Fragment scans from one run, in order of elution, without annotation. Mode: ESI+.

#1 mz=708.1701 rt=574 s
m/z (Th)	Relative (%)
211.0092	2
223.0634	7
224.0670	5
225.0595	9
226.0523	5
266.9987	4
268.9977	3
281.0518	3
284.0519	5
285.0162	5
286.0209	4
287.0015	7
297.0930	3
299.0600	13
300.0562	3
301.0599	12
302.0637	5
341.0202	4
342.0246	4
343.0167	8
344.0214	5
355.0679	11
356.0736	12
357.0700	27
358.0664	14
359.0288	12
359.0668	6
360.0273	8
361.0255	12
373.0952	3
375.0793	2
431.0864	5
432.0793	2
448.9483	2
579.9756	5
708.1680	100

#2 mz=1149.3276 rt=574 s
m/z (Th)	Relative (%)
227.0179	10
239.0938	17
267.9966	11
285.0058	15
299.0604	43
343.0199	10
355.0712	100
356.0732	23
357.0704	44
358.0768	22
359.0267	28
360.0338	14
371.1005	39
372.1044	18
373.0731	10
375.0916	16
415.0262	11
428.9517	11
429.0877	57
430.0872	24
431.0852	18
441.1978	14
446.1114	15
447.1095	11
448.1027	12
503.0966	18
504.1209	13
520.1633	18
577.1202	12
708.1587	15
742.2028	12
778.2380	11
879.1010	17
928.9118	16
944.9694	11
1090.6903	15

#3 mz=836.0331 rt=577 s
m/z (Th)	Relative (%)
267.0382	13
283.0428	15
308.0576	12
318.9731	7
358.1925	8
410.8206	7
508.2515	6
512.4112	9
519.0532	8
559.9468	10
562.2733	9
565.5189	9
599.5045	8
616.0715	7
640.4352	16
649.0380	8
659.9370	8
665.5873	13
667.0808	5
676.1147	6
679.4715	13
687.0043	6
690.0800	7
707.1464	6
708.1382	7
709.4661	7
740.2103	10
755.0400	8
794.4141	10
797.0104	8
800.6240	9
808.0016	100
808.3747	9
812.9745	9
830.3571	5
836.0355	63

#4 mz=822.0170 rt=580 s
m/z (Th)	Relative (%)
200.8597	25
203.0202	23
272.9836	18
281.8684	11
307.1132	9
310.2306	8
319.8571	15
329.2470	13
361.9960	17
373.0068	23
375.1090	9
451.7380	13
472.1096	6
506.3896	12
549.5088	7
560.6265	26
601.5297	13
614.1554	10
652.4063	8
672.6107	16
693.9440	14
696.8314	16
822.0240	100

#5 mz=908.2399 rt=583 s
m/z (Th)	Relative (%)
223.0706	11
223.1141	7
225.0425	15
242.9564	12
250.1084	9
297.0797	21
299.0596	34
300.0682	10
302.0503	12
341.0265	13
344.0372	7
355.0710	100
356.0697	52
357.0692	18
359.0326	24
360.0306	12
371.1001	19
373.0849	8
374.0810	7
389.0463	8
415.0452	9
429.0893	20
430.0896	8
431.0824	11
445.1189	7
447.3821	11
473.2991	7
523.3306	8
554.0036	8
605.5976	11
634.4148	8
735.4741	9
740.9483	12
758.9013	7
835.1240	10
854.2435	8

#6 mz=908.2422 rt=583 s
m/z (Th)	Relative (%)
223.0591	12
233.0814	11
241.1237	7
281.9230	8
283.0367	11
298.0869	11
299.0629	55
300.0551	13
341.0165	17
342.0192	8
355.0685	100
356.0673	33
359.0250	41
360.0305	11
361.0212	17
371.1007	10
391.0418	8
395.1158	9
395.7953	7
415.0377	8
429.0850	19
429.1175	10
430.0843	9
431.0685	9
431.1214	7
445.1142	28
476.0109	9
484.9378	16
520.0964	13
523.3019	11
563.0844	8
600.2734	9
638.8721	9
644.5198	10
726.3533	11
740.0959	10

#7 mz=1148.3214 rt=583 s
m/z (Th)	Relative (%)
224.0653	11
240.0899	14
267.9998	13
285.0467	11
294.9899	14
299.0610	28
300.0599	26
301.0547	11
308.8891	11
341.0091	10
355.0655	66
356.0700	80
357.0725	33
358.0834	11
359.0277	10
361.0314	23
371.1044	77
372.0968	34
373.1139	12
429.0917	100
430.0862	22
430.9459	10
431.0744	12
445.1004	17
446.1727	10
447.1237	12
450.0954	16
480.9174	14
519.1463	11
541.2291	15
694.5315	10
712.0007	16
738.1236	10
739.7955	14
1066.4938	13
1144.1737	11

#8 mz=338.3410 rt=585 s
m/z (Th)	Relative (%)
182.8824	54
196.1702	73
197.0520	100
225.0355	54
238.0426	75
256.2614	93
256.3185	28
257.2569	75
279.1202	60
307.1184	46
333.2264	47
336.1551	46
336.2271	51

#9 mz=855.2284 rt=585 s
m/z (Th)	Relative (%)
223.0662	16
225.0401	9
228.0559	8
281.0484	11
285.0052	16
299.0589	35
300.0601	16
301.0577	24
302.0607	8
341.0191	17
342.0143	8
355.0717	100
355.1241	9
356.0692	38
357.0737	40
358.0577	11
359.0179	13
359.0767	13
360.0280	30
361.0243	14
371.0903	15
372.1064	10
373.0744	12
373.1097	9
416.0357	13
429.0797	25
430.0899	23
431.0909	18
433.0829	20
524.1382	9
807.9905	10
808.0350	9
809.0009	27
810.0047	10
853.2240	30
855.2195	22

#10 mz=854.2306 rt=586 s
m/z (Th)	Relative (%)
223.0665	14
225.0452	8
226.0421	11
267.0011	6
267.9960	8
273.0838	6
285.0160	6
287.0055	9
299.0606	43
300.0602	7
301.0551	13
341.0088	6
342.0130	7
343.0084	17
355.0670	62
356.0718	38
357.0709	63
358.0654	12
359.0287	14
359.0662	6
360.0349	13
361.0302	16
362.0282	7
371.1041	20
373.0889	11
374.0839	9
429.0901	22
430.0972	9
431.0862	20
433.0786	8
675.9810	6
808.0035	100
809.0003	46
810.0089	11
810.9951	7
854.2252	34

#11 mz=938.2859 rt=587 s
m/z (Th)	Relative (%)
223.0612	13
225.0495	4
237.0795	47
238.0816	15
239.0792	8
268.9800	5
281.0482	14
282.0516	6
285.0096	11
297.0810	8
299.0606	30
300.0670	7
311.0964	6
341.0165	10
342.0144	5
343.0187	4
355.0697	100
356.0686	25
357.0690	16
359.0286	37
360.0280	12
361.0330	6
371.1011	30
372.1006	8
373.0924	14
415.0381	8
416.0394	4
429.0882	37
430.0917	12
431.0913	12
445.1239	6
446.1278	8

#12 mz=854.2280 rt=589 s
m/z (Th)	Relative (%)
221.0825	9
223.0643	18
225.0405	6
227.0381	11
285.0097	7
286.0075	11
299.0616	27
300.0616	6
301.0613	24
302.0537	7
320.9118	6
341.0149	8
342.0158	9
343.0227	7
355.0706	42
356.0682	50
357.0671	57
358.0759	18
359.0303	26
360.0332	18
361.0280	15
362.0180	16
373.0853	10
374.0973	6
427.7429	6
429.0899	11
430.0833	6
431.0796	30
432.0827	6
447.1127	7
677.0137	8
807.6965	6
808.0015	100
809.0054	57
810.0071	22
854.2263	16

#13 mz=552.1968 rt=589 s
m/z (Th)	Relative (%)
207.0346	12
223.0633	43
224.0689	6
225.0436	48
226.0472	25
227.0372	18
239.0953	9
259.1445	6
265.0183	6
266.9946	11
267.9985	6
268.9791	15
270.9820	6
281.0495	19
283.0429	6
284.0266	6
285.0077	53
286.0116	26
287.0022	13
292.9862	6
297.0839	10
299.0614	100
299.1155	7
300.0683	8
301.0570	15
303.0234	11
339.0329	9
355.0700	66
356.0702	31
357.0662	17
359.0348	26
360.0368	5
361.0262	7
371.1187	5
444.0877	5
550.6198	19

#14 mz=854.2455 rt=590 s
m/z (Th)	Relative (%)
223.0692	19
225.0431	17
227.0458	10
267.0040	7
267.9987	7
285.0093	26
286.0108	6
287.0098	7
299.0623	30
301.0574	17
341.0219	13
342.0125	11
343.0177	15
355.0690	91
356.0690	54
357.0659	36
358.0695	18
359.0271	20
359.0553	17
360.0249	29
361.0263	31
363.0168	8
371.0990	19
372.1017	7
373.0965	21
374.0843	6
375.0786	8
376.0808	10
417.0341	6
429.0867	9
430.0911	15
431.0916	11
432.0979	6
808.0003	100
808.9966	46
809.9967	14

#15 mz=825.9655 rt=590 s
m/z (Th)	Relative (%)
173.9102	6
203.9376	5
259.1725	8
287.2410	6
302.1966	6
332.7224	6
349.6957	7
350.9947	4
378.7721	4
380.8741	3
388.3575	5
410.1847	5
413.2626	4
414.1407	5
441.0332	4
462.2880	6
469.9832	7
493.2586	5
493.3567	6
510.9972	6
516.6287	4
550.2528	6
633.1447	6
641.5055	5
643.5363	7
689.9801	6
693.9177	5
695.9422	3
727.4566	5
750.3651	6
757.4919	8
794.7960	4
822.0222	29
822.3517	3
823.0428	10
825.9674	100

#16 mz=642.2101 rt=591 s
m/z (Th)	Relative (%)
221.0781	5
223.0636	18
225.0421	13
237.0793	82
238.0765	14
266.9994	14
267.9996	6
268.9738	5
281.0487	19
282.0495	7
284.0398	7
285.0095	52
286.0106	6
299.0619	35
300.0699	8
301.0583	6
302.0544	5
303.0221	9
304.0266	5
311.0977	5
312.0967	7
313.0934	5
341.0170	9
343.0146	5
355.0711	100
356.0725	43
357.0672	25
358.0725	4
359.0269	40
360.0299	9
361.0218	5
371.1150	4
373.0730	10
419.0001	4
429.0907	7
430.0912	7

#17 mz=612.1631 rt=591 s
m/z (Th)	Relative (%)
186.0574	6
207.0259	5
209.0159	5
223.0627	18
224.0611	9
225.0424	45
226.0402	18
227.0411	6
239.0956	6
266.9948	7
267.9987	5
281.0484	13
283.0299	4
284.0291	6
285.0191	6
288.0025	8
299.0597	100
300.0637	14
301.0598	11
302.0522	5
303.0356	5
307.0160	7
336.2677	4
341.0189	10
355.0732	57
356.0710	14
358.0732	17
389.9476	5
415.0406	6
419.0079	5
448.1144	5
483.9342	14
499.2038	7
554.9329	5
583.2812	6
609.3404	4

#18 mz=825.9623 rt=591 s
m/z (Th)	Relative (%)
217.1012	10
233.1233	10
291.1875	16
329.0844	6
339.2863	9
377.0576	8
402.1655	7
429.2640	9
441.1319	7
442.0756	7
478.1372	5
492.3590	8
497.2890	12
526.1581	5
542.1158	7
559.9307	9
588.3189	7
638.4139	6
643.5191	10
649.3409	7
690.9783	6
694.9549	7
695.9434	6
710.1661	6
757.9780	8
784.9028	5
787.1483	5
791.4269	5
801.7457	5
821.8212	6
821.9999	14
822.0756	8
823.0035	10
823.5213	7
823.5587	5
825.9645	100

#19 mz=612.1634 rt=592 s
m/z (Th)	Relative (%)
191.9963	5
203.0601	7
207.0351	6
209.9985	6
211.0033	7
221.0846	13
223.0631	57
224.0693	7
224.2013	5
225.0439	52
226.0432	13
227.0211	11
228.0291	11
239.1034	5
266.8649	6
268.0002	11
268.9828	11
281.0526	52
283.2630	6
285.0091	15
297.0815	5
299.0611	100
300.0591	29
302.0634	7
311.3038	5
355.0709	97
356.0739	40
357.0669	17
359.0278	10
373.0819	15
419.0059	5
432.0166	6
447.9580	5
464.2673	5
477.0056	7
538.2292	5

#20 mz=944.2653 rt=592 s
m/z (Th)	Relative (%)
223.0628	13
224.0625	14
225.0426	19
237.0807	100
238.0786	24
239.0763	19
240.1000	16
241.0749	10
287.0021	21
297.0803	17
299.0606	34
300.0583	20
301.0618	16
311.0914	17
341.0140	13
342.0177	11
355.0711	93
356.0726	54
357.0664	77
358.0688	24
359.0293	44
360.0358	17
361.0257	46
362.0261	16
371.0987	19
372.1161	25
373.0959	15
374.0913	12
375.0931	12
417.0296	11
418.0347	18
429.0814	12
430.0931	38
431.0899	28
445.1232	13
455.3129	10

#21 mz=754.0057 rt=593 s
m/z (Th)	Relative (%)
200.1182	5
203.1199	6
229.1444	6
261.1782	6
275.2079	5
279.1895	5
316.2959	4
326.2761	6
411.7693	4
416.9662	5
448.9053	5
467.4240	4
468.3624	4
533.0263	6
560.9705	4
561.4897	6
579.9263	6
594.4236	5
615.5321	5
672.3579	4
709.4833	7
711.9589	100
712.9639	10
713.9542	28
714.0184	6
714.9592	7
725.1450	5
734.0678	6
739.0176	5
751.3965	4

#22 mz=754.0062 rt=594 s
m/z (Th)	Relative (%)
214.0902	5
219.0276	7
236.8097	4
320.0977	5
327.0952	5
355.1986	8
446.7808	5
510.3770	5
531.3063	6
537.4695	4
570.4243	5
577.5130	5
579.9374	9
611.0625	6
633.5167	5
647.9798	7
709.0145	7
711.9547	100
712.9615	29
713.9522	52
714.0159	8
714.9524	8
750.4936	4
751.5681	4

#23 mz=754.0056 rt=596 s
m/z (Th)	Relative (%)
270.2285	8
323.1141	6
325.1170	6
331.0630	6
334.1266	4
344.7602	5
346.0422	6
352.0325	4
400.9908	7
417.2379	7
426.8631	7
448.2482	5
451.9450	4
537.4852	6
543.1122	5
543.9458	5
563.4966	4
577.0759	4
579.9189	6
579.9526	7
587.3439	6
601.2949	7
616.5493	5
617.5171	5
654.1116	5
675.4431	5
691.1250	9
707.9865	5
711.9622	100
712.9464	15
713.9509	34
714.9598	7

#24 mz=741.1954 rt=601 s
m/z (Th)	Relative (%)
221.0806	17
225.0424	11
227.0298	6
239.0946	43
240.1049	12
250.0108	5
267.0042	10
281.0501	45
283.0455	6
285.0089	23
286.0254	6
299.0613	100
300.0605	35
301.0567	16
324.9886	5
326.9721	8
341.0192	16
342.0179	10
343.0163	8
344.9820	19
345.9890	6
348.9512	5
355.0710	20
356.0694	5
359.0257	87
360.0296	25
361.0290	13
364.0043	6
415.0361	28
416.0345	9
417.0372	10
418.0224	8
418.9897	5
429.0945	6
476.0086	5
711.9658	5

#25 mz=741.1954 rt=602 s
m/z (Th)	Relative (%)
192.9950	4
207.0337	5
221.0831	15
225.0439	11
239.0939	16
241.0937	12
267.0022	6
281.0473	27
282.0497	5
283.0462	6
285.0116	11
299.0615	100
300.0618	20
301.0623	6
303.0168	4
303.0595	4
324.9901	8
326.9614	6
341.0215	14
342.0311	7
344.9797	10
345.9766	7
355.0676	17
356.0725	6
359.0299	52
360.0267	18
361.0271	18
415.0371	33
416.0357	13
417.0369	6

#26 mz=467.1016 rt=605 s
m/z (Th)	Relative (%)
209.0333	22
223.0605	8
225.0423	11
226.0467	13
227.0375	28
239.0686	14
282.0709	13
299.0574	11
299.1598	9
301.0673	8
326.9849	13
339.1362	4
343.0215	31
343.9901	6
345.0003	18
346.0029	8
346.2368	7
347.9969	10
353.8135	9
358.0676	7
359.0295	14
360.0289	25
361.0285	22
362.0197	21
362.3392	14
363.0461	16
366.0389	14
408.2289	9
431.0956	9
465.4127	8
467.1004	100

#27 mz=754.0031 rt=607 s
m/z (Th)	Relative (%)
179.1345	5
333.0934	4
375.9123	4
414.9956	5
560.9943	5
579.9296	5
708.0179	5
711.9548	100
712.0258	7
712.9589	19
713.9678	17

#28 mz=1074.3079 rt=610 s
m/z (Th)	Relative (%)
210.0147	4
223.0645	5
224.0634	5
226.0414	10
239.0932	9
270.9809	7
281.0505	11
285.0125	10
286.0084	5
297.0787	10
299.0616	21
300.0638	16
301.0681	4
341.0175	39
342.0399	5
343.0349	6
355.0706	100
356.0687	38
357.0747	29
359.0260	23
360.0287	7
361.0262	6
371.1006	64
372.1013	13
373.1037	14
375.0708	5
415.0291	13
416.0385	6
429.0916	46
430.0925	22
431.0930	22
445.1212	14
446.1289	13
447.0937	4
489.0457	8
503.1180	6

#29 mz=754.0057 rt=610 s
m/z (Th)	Relative (%)
192.0666	5
245.0777	4
246.8416	11
275.1989	8
299.0674	6
311.1791	7
334.9162	8
363.1827	5
373.2715	7
401.3953	5
425.3723	8
427.2197	6
473.3233	7
479.0035	5
487.9250	7
489.0658	6
519.3279	5
562.2510	4
582.9693	8
589.5563	5
612.2950	5
709.0238	6
711.5197	7
711.9564	100
712.9484	10
713.9534	41
714.9601	9
715.4200	8
718.7144	4
723.2554	4
751.6446	5

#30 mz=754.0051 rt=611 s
m/z (Th)	Relative (%)
191.1053	6
195.0652	8
235.0925	5
248.9915	6
293.7950	5
317.9469	7
328.9749	4
335.2200	5
335.8979	5
339.1356	5
405.8667	6
414.2696	5
433.3031	5
479.3923	8
538.2712	4
568.2960	7
599.1619	6
609.4455	5
675.9785	6
684.8535	5
711.9581	100
712.9562	11
713.9495	22
714.9516	5
750.7148	4

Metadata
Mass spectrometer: maXis
Study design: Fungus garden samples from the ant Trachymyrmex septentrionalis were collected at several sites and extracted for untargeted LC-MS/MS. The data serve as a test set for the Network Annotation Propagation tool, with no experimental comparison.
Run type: standard
Method: C18 reversed phase, ESI, maXis Q-TOF
Dataset: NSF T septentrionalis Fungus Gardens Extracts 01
